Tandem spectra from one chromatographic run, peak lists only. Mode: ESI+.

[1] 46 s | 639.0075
# dominant (> 50 %)
474.992, 392.989
# intermediate (15–50 %)
556.995, 335.890, 228.981
# minor (≤ 15 %)
639.007, 545.252, 475.998, 412.923, 393.992, 393.134, 310.982, 268.994, 237.107

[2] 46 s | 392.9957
# dominant (> 50 %)
64.978
# minor (≤ 15 %)
365.157, 274.071, 239.106

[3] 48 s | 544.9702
# dominant (> 50 %)
462.957, 380.955
# intermediate (15–50 %)
342.947, 104.991, 64.978
# minor (≤ 15 %)
237.083

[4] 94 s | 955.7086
# dominant (> 50 %)
470.344, 434.317
# intermediate (15–50 %)
452.332, 416.310
# minor (≤ 15 %)
939.668, 874.363, 867.088, 469.340, 434.839, 433.311, 415.303

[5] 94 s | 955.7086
# dominant (> 50 %)
939.674, 470.341
# intermediate (15–50 %)
938.675, 452.333, 434.323, 416.313
# minor (≤ 15 %)
939.729, 895.987, 487.367, 452.941, 434.207, 415.297

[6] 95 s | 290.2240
# dominant (> 50 %)
85.029
# minor (≤ 15 %)
229.144, 185.153, 185.113

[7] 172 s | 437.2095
# dominant (> 50 %)
419.117, 376.852, 294.946, 227.086, 210.120, 209.115
# intermediate (15–50 %)
420.346, 339.254, 239.154, 175.113, 133.099

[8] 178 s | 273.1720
# dominant (> 50 %)
273.168
# intermediate (15–50 %)
111.080

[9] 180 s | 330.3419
# dominant (> 50 %)
330.338
# minor (≤ 15 %)
295.112, 261.132, 233.083, 148.060, 133.067, 81.071

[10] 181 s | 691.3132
# dominant (> 50 %)
691.307, 357.148
# intermediate (15–50 %)
358.149, 123.042
# minor (≤ 15 %)
655.336, 625.045, 339.139, 149.131

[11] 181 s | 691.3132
# dominant (> 50 %)
691.306
# minor (≤ 15 %)
673.067, 633.309, 607.012, 567.354, 357.149, 233.175, 212.038, 190.160

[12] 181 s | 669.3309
# dominant (> 50 %)
357.147
# intermediate (15–50 %)
123.039
# minor (≤ 15 %)
439.343, 422.128, 371.158, 358.148, 345.134, 340.279, 258.216, 219.122, 89.057

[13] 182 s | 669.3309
# dominant (> 50 %)
357.147
# intermediate (15–50 %)
358.145, 232.127
# minor (≤ 15 %)
609.320, 545.399, 249.147

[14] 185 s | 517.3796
# dominant (> 50 %)
412.288, 193.081, 71.051
# intermediate (15–50 %)
250.144, 189.050, 96.087, 87.041

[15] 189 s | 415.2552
# dominant (> 50 %)
175.112, 73.066
# minor (≤ 15 %)
372.268, 315.152, 284.257, 107.047

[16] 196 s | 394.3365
# dominant (> 50 %)
209.103, 81.070
# intermediate (15–50 %)
316.190, 163.099, 115.075
# minor (≤ 15 %)
377.213

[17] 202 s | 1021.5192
# dominant (> 50 %)
1021.507
# minor (≤ 15 %)
919.318, 620.211, 190.093

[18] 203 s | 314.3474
# dominant (> 50 %)
254.211, 104.068, 80.949, 71.085
# intermediate (15–50 %)
159.115, 133.101

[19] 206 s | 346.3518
# dominant (> 50 %)
346.348
# intermediate (15–50 %)
279.229, 176.144, 123.116, 85.030
# minor (≤ 15 %)
260.257, 146.915

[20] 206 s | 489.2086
# dominant (> 50 %)
480.865, 453.221
# intermediate (15–50 %)
397.241, 245.097, 91.057, 64.977
# minor (≤ 15 %)
392.339

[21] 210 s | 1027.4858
# dominant (> 50 %)
1027.473
# intermediate (15–50 %)
390.097
# minor (≤ 15 %)
970.416, 967.047, 825.664, 822.446, 732.473, 81.070, 71.088

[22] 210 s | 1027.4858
# dominant (> 50 %)
1027.472
# minor (≤ 15 %)
920.876

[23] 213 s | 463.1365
# dominant (> 50 %)
281.050, 223.063, 207.032
# intermediate (15–50 %)
355.069, 282.052, 266.997, 149.044, 73.047
# minor (≤ 15 %)
371.094, 342.009, 341.016, 297.081, 269.975, 265.018, 250.169, 248.988, 224.062, 208.032, 191.000, 162.970, 161.015, 150.045, 123.084

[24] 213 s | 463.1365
# dominant (> 50 %)
281.051, 223.063
# intermediate (15–50 %)
355.069, 207.035, 149.046
# minor (≤ 15 %)
429.089, 372.096, 371.099, 347.213, 341.016, 298.087, 297.082, 282.049, 266.997, 263.110, 224.063, 167.058, 164.923, 150.044, 149.180, 137.058, 73.046

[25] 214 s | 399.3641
# dominant (> 50 %)
296.295
# intermediate (15–50 %)
177.086, 105.070
# minor (≤ 15 %)
109.104, 107.075, 80.025, 73.063

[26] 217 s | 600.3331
# dominant (> 50 %)
518.323
# intermediate (15–50 %)
519.323, 437.202, 104.108, 89.061
# minor (≤ 15 %)
583.443, 566.057, 540.312, 459.250, 415.258, 299.101, 203.145, 151.113

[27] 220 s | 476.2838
# dominant (> 50 %)
433.232
# intermediate (15–50 %)
168.137, 123.043, 121.050, 120.966
# minor (≤ 15 %)
459.236, 434.236, 415.219, 195.001, 145.993, 89.057

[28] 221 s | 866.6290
# dominant (> 50 %)
866.618
# intermediate (15–50 %)
804.115
# minor (≤ 15 %)
849.483, 507.368, 161.120

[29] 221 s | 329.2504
# dominant (> 50 %)
329.246
# intermediate (15–50 %)
173.131, 85.100
# minor (≤ 15 %)
183.065

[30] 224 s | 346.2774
# dominant (> 50 %)
182.952, 123.043, 104.990
# intermediate (15–50 %)
272.114

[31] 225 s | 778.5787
# dominant (> 50 %)
85.099
# intermediate (15–50 %)
719.130, 693.366, 558.268, 506.307, 263.126, 89.061
# minor (≤ 15 %)
714.015, 697.280, 286.316, 117.088

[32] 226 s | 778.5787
# dominant (> 50 %)
778.567
# minor (≤ 15 %)
749.396, 688.027, 223.133, 117.090, 97.063, 89.061

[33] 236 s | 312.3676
# dominant (> 50 %)
133.099, 88.978
# minor (≤ 15 %)
271.033, 193.158, 181.085

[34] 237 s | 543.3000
# dominant (> 50 %)
435.325, 329.194, 91.053
# intermediate (15–50 %)
495.246, 221.140, 161.117
# minor (≤ 15 %)
369.291, 298.023, 243.230

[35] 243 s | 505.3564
# dominant (> 50 %)
469.561, 400.985, 393.167, 323.144, 123.078, 111.042
# intermediate (15–50 %)
447.346, 287.110

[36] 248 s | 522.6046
# dominant (> 50 %)
522.598
# intermediate (15–50 %)
95.086
# minor (≤ 15 %)
504.172, 373.209, 341.021, 208.141

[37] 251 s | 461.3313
# dominant (> 50 %)
314.276
# intermediate (15–50 %)
329.132, 208.981

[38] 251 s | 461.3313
# dominant (> 50 %)
220.214, 123.041
# intermediate (15–50 %)
448.313

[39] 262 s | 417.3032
# dominant (> 50 %)
417.298
# minor (≤ 15 %)
399.200, 357.146, 173.126

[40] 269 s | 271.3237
# dominant (> 50 %)
253.135, 225.100, 169.096, 104.991

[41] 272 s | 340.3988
# dominant (> 50 %)
340.394
# intermediate (15–50 %)
88.077
# minor (≤ 15 %)
211.095, 153.126, 99.005, 95.084

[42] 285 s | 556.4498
# dominant (> 50 %)
89.059
# intermediate (15–50 %)
556.444, 203.125, 113.059
# minor (≤ 15 %)
539.411, 468.356, 371.225, 365.157, 183.098

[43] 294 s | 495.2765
# dominant (> 50 %)
413.266
# intermediate (15–50 %)
414.268, 386.245
# minor (≤ 15 %)
355.806, 301.138, 272.972, 238.151, 100.111, 89.057

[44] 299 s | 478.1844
# dominant (> 50 %)
355.070, 281.052
# intermediate (15–50 %)
266.999, 223.063, 221.084, 209.118, 207.032, 73.048
# minor (≤ 15 %)
356.068, 339.037, 297.085, 282.052, 281.012, 268.977, 252.164, 251.163, 224.063, 222.085, 208.033, 147.063, 135.076, 119.048, 100.112, 87.042, 73.063

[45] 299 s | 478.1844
# dominant (> 50 %)
371.100, 355.069, 281.051
# intermediate (15–50 %)
356.068, 297.079, 221.086
# minor (≤ 15 %)
461.420, 421.262, 311.295, 282.054, 224.063, 223.065, 209.121, 207.031, 123.077, 73.046

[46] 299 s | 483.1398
# dominant (> 50 %)
467.359, 227.083, 89.061
# intermediate (15–50 %)
466.385, 283.190, 137.131
# minor (≤ 15 %)
327.197

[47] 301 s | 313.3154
# dominant (> 50 %)
296.332

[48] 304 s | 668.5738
# dominant (> 50 %)
668.567
# intermediate (15–50 %)
587.137, 281.050
# minor (≤ 15 %)
511.392, 511.341, 430.094, 355.063, 153.091, 133.087, 85.100

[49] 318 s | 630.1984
# dominant (> 50 %)
355.069, 223.062, 73.047
# intermediate (15–50 %)
297.085, 281.052, 266.997, 176.982
# minor (≤ 15 %)
489.201, 429.087, 371.103, 342.018, 324.954, 265.017, 224.063, 209.072, 205.095, 181.085, 179.100, 171.107, 132.982, 89.057

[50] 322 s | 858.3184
# dominant (> 50 %)
100.112
# minor (≤ 15 %)
852.023, 683.389, 598.491, 597.478, 462.996, 143.069, 101.109, 84.088

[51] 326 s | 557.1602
# dominant (> 50 %)
393.291, 358.076, 311.118, 149.063, 121.050, 96.922, 64.978
# intermediate (15–50 %)
357.068

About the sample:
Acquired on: 6560 Q-TOF LC/MS
Study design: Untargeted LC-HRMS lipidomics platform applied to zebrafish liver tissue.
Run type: pooled QC
Data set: Lipidomics of zebrafish liver tissues
MassIVE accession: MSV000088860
